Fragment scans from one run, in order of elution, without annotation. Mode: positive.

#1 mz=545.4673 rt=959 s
strong (>30%): 219.2086 237.2210 255.2312 256.2382
medium (5-30%): 69.0690 71.0846 99.1190 111.0791 115.0757 121.0987 125.0960 135.1171 143.1037 149.1267 153.1249 157.1256 171.1345 171.1725 172.1475 185.1532 199.1655 238.2205
weak (<5%): 83.0825 85.1020 144.1183 181.1657 220.2192 256.2946 257.2340 273.2396

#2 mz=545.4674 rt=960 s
strong (>30%): 237.2211 255.2311
medium (5-30%): 71.0865 83.0848 85.0993 97.0573 97.0979 113.1442 125.0911 137.1401 139.1141 143.1072 149.1386 157.1253 167.1367 185.1556 199.1685 213.1860 219.2109 235.2030 238.2263 255.3117 256.2391 262.2662
weak (<5%): 115.0706 172.1449 220.2173

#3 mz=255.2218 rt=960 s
strong (>30%): 69.0690 81.0679 83.0851 93.0688 95.0873 97.0637 97.1019
medium (5-30%): 67.0555 71.0482 71.0858 79.0551 83.0497 85.0652 85.0995 91.0539 98.0694 98.1013 107.0842 109.1032 111.0810 111.1155 121.1004 122.1072 123.1150 125.0990 135.1183 139.1143 141.1667 149.1319 153.1252 163.1449 219.2093
weak (<5%): 69.0295 70.0755 112.0841 137.1357

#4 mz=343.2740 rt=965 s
strong (>30%): 69.0702 81.0692 83.0852 95.0846 97.0642 97.1013 103.0373 121.1020 129.0545 135.1165 325.2746
medium (5-30%): 67.0545 71.0841 73.0313 79.0533 82.0714 85.1014 93.0714 96.0866 107.0853 109.1015 111.0803 111.1191 122.1066 123.1164 125.0973 136.1203 139.1084 149.1308 151.1481 153.1247 163.1471 177.1696 183.1708 233.2275 326.2981

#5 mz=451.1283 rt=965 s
strong (>30%): 165.0543
medium (5-30%): 166.0605 167.0341
weak (<5%): 157.0752 163.1442 168.0341 173.0951 263.2923

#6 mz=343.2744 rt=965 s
strong (>30%): 67.0529 69.0695 81.0694 83.0860 93.0691 95.0864 97.0651 97.1005 103.0376 107.0858 109.1004 121.1012 129.0545 135.1169 233.2269 325.2708
medium (5-30%): 71.0852 73.0277 79.0535 85.0642 85.1018 96.0902 98.1037 111.0800 111.1146 122.1068 123.1174 125.1358 130.0588 137.1301 139.1100 149.1346 163.1478 167.1473 251.2439 326.2719

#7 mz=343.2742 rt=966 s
strong (>30%): 69.0694 71.0851 79.0538 81.0697 83.0854 93.0692 95.0850 97.0647 97.1011 103.0384 107.0859 109.1012 121.1005 129.0559 135.1155
medium (5-30%): 57.0325 67.0539 83.0487 84.0889 85.1002 111.0800 111.1180 112.1199 122.1062 123.1179 125.0967 139.1120 149.1359 153.1277 163.1497 167.1398 233.2214 251.2455 325.2742 326.2828 343.2751

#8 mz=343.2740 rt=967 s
strong (>30%): 67.0543 69.0699 71.0865 81.0701 83.0860 93.0693 95.0850 97.0671 97.1009 103.0389 107.0857 109.1013 121.1012 129.0550 135.1169 325.2703
medium (5-30%): 73.0297 79.0553 84.0885 85.0634 85.1013 96.0868 101.0622 111.0814 111.1161 123.1171 125.0965 130.0618 137.1335 139.1117 149.1336 151.1488 163.1450 233.2253 234.2253 251.2377

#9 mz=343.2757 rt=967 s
strong (>30%): 67.0540 69.0691 81.0694 83.0849 85.1015 93.0685 95.0866 97.0641 97.1011 103.0386 107.0853 121.1013 129.0543 135.1161
medium (5-30%): 71.0878 73.0281 79.0550 85.0646 86.1015 99.0790 104.0404 109.1009 111.0792 111.1166 123.1157 125.0983 125.1330 130.0582 139.1087 149.1309 163.1470 177.1615 191.1807 233.2320 251.2376 325.2827

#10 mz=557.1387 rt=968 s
strong (>30%): 167.0349
medium (5-30%): 153.0148 165.0464 169.0468 193.0492 255.0610 256.0739 257.0912 257.1753 291.0816 301.0807

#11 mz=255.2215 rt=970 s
strong (>30%): 69.0693 71.0845 79.0529 81.0694 83.0848 93.0697 95.0843 97.1004 107.0857 121.1021 135.1163
medium (5-30%): 67.0557 70.0762 71.0508 72.0889 73.0670 83.0526 84.0816 85.0613 85.1014 91.0544 97.0655 98.0714 98.1056 106.0773 109.1013 111.0785 111.1258 119.0885 123.1296 125.0969 139.1068 149.1311 167.1363
weak (<5%): 69.0328 77.0405

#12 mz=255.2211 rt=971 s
strong (>30%): 69.0694 81.0695 83.0849 93.0695 95.0865 97.0648 97.1006 107.0859 121.1000 135.1172
medium (5-30%): 67.0551 70.0733 71.0856 73.0622 79.0539 83.0492 84.0869 85.1009 94.0745 96.0876 109.1012 111.0815 111.1157 122.1048 123.1148 125.0976 137.1323 139.1129 149.1302 153.1265 163.1460 167.1377 177.1612
weak (<5%): 85.0642 91.0536 115.0773

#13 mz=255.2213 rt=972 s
strong (>30%): 69.0691 81.0697 83.0851 93.0689 95.0859 97.1010 107.0867
medium (5-30%): 67.0536 70.0735 71.0849 79.0535 83.0489 84.0898 85.1022 97.0654 109.1016 111.0811 111.1162 121.1005 123.1155 125.0971 135.1157 139.1096 149.1335 163.1473
weak (<5%): 71.0487 73.0651 77.0364 82.0727 91.0549 96.0882 98.1031 99.0789 115.0742 122.1047 153.1273

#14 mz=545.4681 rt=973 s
strong (>30%): 237.2199 255.2313
medium (5-30%): 143.1059 219.2098 238.2233 256.2346
weak (<5%): 85.1001 115.0753 125.0957 139.1121 153.1261 157.1217 171.1374 181.1576 185.1554 199.1693 273.2412

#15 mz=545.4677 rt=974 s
strong (>30%): 237.2210 255.2309
medium (5-30%): 219.2096 238.2242 256.2339
weak (<5%): 139.1102 143.1077 157.1214 167.1429 171.1373 185.1528 199.1696 273.2409

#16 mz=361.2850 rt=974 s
strong (>30%): 69.0700 81.0719 83.0858 95.0849 97.1006 107.0847 111.1155 121.1009 135.1171 149.1313 233.2249 251.2410
medium (5-30%): 67.0549 71.0878 79.0548 82.0714 85.0981 93.0700 97.0651 109.0995 111.0822 122.1082 123.1158 125.0970 136.1240 137.1321 139.1111 150.1412 151.1435 153.1270 163.1448 165.1632 177.1620 234.2312 252.2347 325.2723

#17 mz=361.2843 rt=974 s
strong (>30%): 69.0691 81.0696 83.0859 93.0685 95.0849 97.1014 107.0847 109.1017 121.1015 135.1165 149.1309 233.2257 251.2354
medium (5-30%): 67.0550 71.0860 79.0526 85.1014 96.0899 97.0643 98.1039 110.1041 111.0777 111.1168 122.1016 123.1145 125.0952 136.1218 137.1321 139.1118 151.1449 153.1277 163.1461 191.1791 234.2303 269.2451 325.2696

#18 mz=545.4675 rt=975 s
strong (>30%): 237.2209 255.2310
medium (5-30%): 171.1384 219.2106 238.2238 256.2343
weak (<5%): 115.0749 143.1064 153.1265 157.1219 185.1537 199.1686 273.2416

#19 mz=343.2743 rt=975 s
strong (>30%): 67.0543 69.0696 71.0852 81.0698 83.0852 95.0852 97.0642 97.1009 103.0384 107.0844 111.1151 121.1002 129.0546 135.1176 149.1328 233.2274
medium (5-30%): 79.0548 85.0999 93.0701 96.0903 98.1027 109.1015 110.1042 111.0795 122.1038 123.1157 125.0980 136.1205 137.1322 139.1108 150.1322 151.1475 163.1486 234.2301 251.2374 325.2701

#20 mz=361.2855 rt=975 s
strong (>30%): 69.0696 81.0700 83.0865 95.0856 97.0642 97.1018 107.0854 109.0999 111.1151 121.1023 135.1165 149.1320 233.2250 251.2355
medium (5-30%): 67.0557 71.0847 79.0543 85.1002 93.0695 111.0819 122.1053 123.1173 125.0959 125.1301 136.1217 137.1310 150.1329 151.1476 153.1286 163.1466 177.1642 191.1758 234.2242 252.2366 325.2742 326.2632

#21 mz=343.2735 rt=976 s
strong (>30%): 67.0542 69.0694 81.0694 83.0852 93.0695 95.0849 97.0641 97.1011 103.0387 107.0849 109.1008 121.1011 129.0546 135.1157 149.1314 233.2256
medium (5-30%): 71.0846 73.0294 79.0534 84.0894 85.1003 96.0887 111.0792 111.1174 122.1068 123.1175 125.0964 137.1317 139.1108 151.1479 163.1480 177.1648 234.2305 251.2349 325.2759 326.2845

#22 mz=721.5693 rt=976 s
strong (>30%): 343.2828
medium (5-30%): 251.2347 269.2461 325.2720 344.2878
weak (<5%): 361.2964

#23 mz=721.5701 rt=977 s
strong (>30%): 343.2840
medium (5-30%): 251.2347 269.2474 325.2706 344.2859 361.2979
weak (<5%): 233.2308

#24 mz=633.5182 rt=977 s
strong (>30%): 251.2366 343.2838
medium (5-30%): 233.2266 252.2421 269.2457 325.2745 344.2869 361.2932

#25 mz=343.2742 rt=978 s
strong (>30%): 67.0543 69.0693 81.0691 83.0858 93.0696 95.0859 97.0642 97.1003 103.0384 107.0851 109.1011 121.1014 129.0553 135.1169 149.1325 233.2274
medium (5-30%): 70.0713 71.0857 79.0546 85.0646 85.1017 98.1029 111.0806 111.1176 122.1044 123.1181 125.0976 136.1210 137.1327 139.1105 151.1471 153.1267 163.1507 177.1657 251.2332 325.2737

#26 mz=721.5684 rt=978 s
strong (>30%): 343.2824
medium (5-30%): 251.2372 269.2453 325.2762 344.2870 361.2891
weak (<5%): 233.2264 252.2367

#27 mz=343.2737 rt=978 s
strong (>30%): 67.0535 69.0692 81.0702 83.0859 93.0694 95.0857 97.0647 97.1005 103.0387 107.0852 109.1012 121.1014 129.0556 135.1171 233.2257
medium (5-30%): 71.0862 73.0273 79.0538 85.1002 98.1022 99.0818 111.0809 111.1148 122.1074 123.1178 125.0948 136.1197 137.1308 139.1108 149.1327 151.1455 163.1499 177.1647 234.2308 251.2394 325.2729

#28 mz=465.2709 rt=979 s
strong (>30%): 137.0235
medium (5-30%): 105.0333 179.0681 211.0543 311.2458 431.3152
weak (<5%): 138.0262 323.2381

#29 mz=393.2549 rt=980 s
strong (>30%): 69.0702 83.0866 123.0459 205.1954 217.1965 223.2066 235.2045 376.2567
medium (5-30%): 81.0717 95.0845 97.1006 107.0833 109.1004 111.0795 111.1171 119.0849 121.1010 123.1174 125.1308 133.1014 135.1162 137.1309 139.1120 147.1159 149.1339 151.1097 151.1507 153.1275 161.1295 165.1233 175.1525 193.1892 218.2121 224.2076 297.2393 377.2529

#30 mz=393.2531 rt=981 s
strong (>30%): 69.0693 121.0991 123.0439 135.1178 217.1922 223.2032 235.2067 376.2664
medium (5-30%): 79.0548 83.0840 95.0866 97.1033 105.0321 107.0839 109.0986 111.0786 111.1178 119.0868 123.1164 125.0941 125.1317 133.0998 137.1310 139.1117 147.1141 149.1300 161.1368 162.1338 165.1254 175.1428 193.1986 205.1954 206.1961 224.2034 236.2132 297.2467

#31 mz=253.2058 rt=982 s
strong (>30%): 67.0544 69.0700 71.0842 81.0701 83.0847 93.0692 95.0864 97.0660 97.1011 107.0856 109.1009 111.0800 121.0999 135.1170
medium (5-30%): 71.0486 77.0372 79.0554 80.0556 83.0521 84.1007 85.0633 85.1021 91.0560 111.1167 116.0787 123.1157 125.0937 139.1087 141.1247 147.1196 149.1319 150.9238 161.1350 163.1446 167.1468 219.2051

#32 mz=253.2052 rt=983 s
strong (>30%): 67.0545 69.0694 81.0696 83.0858 93.0693 95.0856 97.0999 107.0868 121.1026
medium (5-30%): 71.0487 71.0848 79.0535 83.0486 84.0876 85.0610 85.0997 91.0555 97.0648 99.0790 101.0601 109.1019 111.0758 111.1119 123.1134 125.0966 129.1260 135.1162 137.1297 149.1343 153.1225 163.1449 177.1840
weak (<5%): 98.1067

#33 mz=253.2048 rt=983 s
strong (>30%): 69.0694 81.0689 83.0864 93.0702 95.0856 97.0653 97.1003 121.1005
medium (5-30%): 67.0543 71.0857 79.0538 83.0464 85.0647 85.1015 91.0525 101.0903 105.0674 107.0867 109.1006 111.0818 111.1153 123.1240 125.0941 135.1169 139.1108 141.0137 149.1323 153.1250 163.1440 219.2122

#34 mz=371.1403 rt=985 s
strong (>30%): 71.0858 99.0793 153.0193 199.0739 227.0719 255.0662 273.0762
medium (5-30%): 72.0879 81.0730 100.0840 133.1093 149.0225 154.0179 167.0156 228.0854 256.0634 273.1585 274.0752 275.0769 317.0046

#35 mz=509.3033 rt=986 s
strong (>30%): 177.0546
medium (5-30%): 149.0591 159.0445 178.0597 195.0671 219.2103 237.2216 255.2297
weak (<5%): 69.0722 125.1000 129.0874 167.0743 185.1508 220.2081 413.2701 431.2782

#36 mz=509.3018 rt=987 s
strong (>30%): 177.0552
medium (5-30%): 149.0598 159.0454 178.0596 195.0668 219.2080 237.2201 255.2308 413.2614
weak (<5%): 81.0688 83.0854 107.0486 121.0651 139.1264 150.0613 167.0710 238.2233 431.3012

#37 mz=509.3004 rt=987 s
strong (>30%): 177.0545
medium (5-30%): 149.0590 159.0415 178.0566 195.0669 219.2106 237.2196 255.2318 413.2653
weak (<5%): 105.0675 107.0488 111.0855 167.0742 256.2365 414.2611

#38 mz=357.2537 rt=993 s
strong (>30%): 69.0702 81.0692 83.0865 93.0697 121.0981 129.0549 297.2384
medium (5-30%): 62.0623 67.0533 67.0782 71.0866 73.0303 79.0570 95.0846 96.0874 97.0632 97.1010 107.0856 109.1019 111.0783 111.1172 122.1060 123.1162 125.0957 130.0566 135.1174 137.1333 139.1107 143.0695 149.1332 163.1437 205.1947 206.1977 223.2007 241.2131 298.2523

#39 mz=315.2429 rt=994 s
strong (>30%): 67.0550 69.0697 81.0704 83.0850 93.0705 95.0847 97.0628 97.1015 107.0865 109.0998 121.1011 123.1153 135.1181 205.1974
medium (5-30%): 71.0892 79.0544 80.0600 85.0967 110.1013 111.0818 122.1050 124.1212 125.0948 125.1418 127.1102 136.1210 139.1102 149.1341 150.1346 163.1469 206.1983 223.2044
weak (<5%): 77.0352 84.0881 95.0516 167.1412

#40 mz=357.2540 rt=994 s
strong (>30%): 69.0698 81.0701 83.0849 95.0865 97.1010 121.0998 129.0534 135.1163 297.2450
medium (5-30%): 67.0528 71.0842 73.0285 79.0526 82.0751 83.0475 84.0872 93.0712 97.0635 107.0848 109.1042 111.0796 111.1193 123.1156 125.0944 127.1162 130.0567 137.1329 139.1076 143.1106 149.1337 163.1480 205.1961 206.1987 223.2055 241.2089 298.2610

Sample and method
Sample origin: Glycocystis beckeri
Mass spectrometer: micrOTOF-Q II
Preparation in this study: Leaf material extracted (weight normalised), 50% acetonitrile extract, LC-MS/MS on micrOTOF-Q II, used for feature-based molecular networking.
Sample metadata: material: leaf extract; setting: southwestern temperate; phylogenetic clade: ag
Study: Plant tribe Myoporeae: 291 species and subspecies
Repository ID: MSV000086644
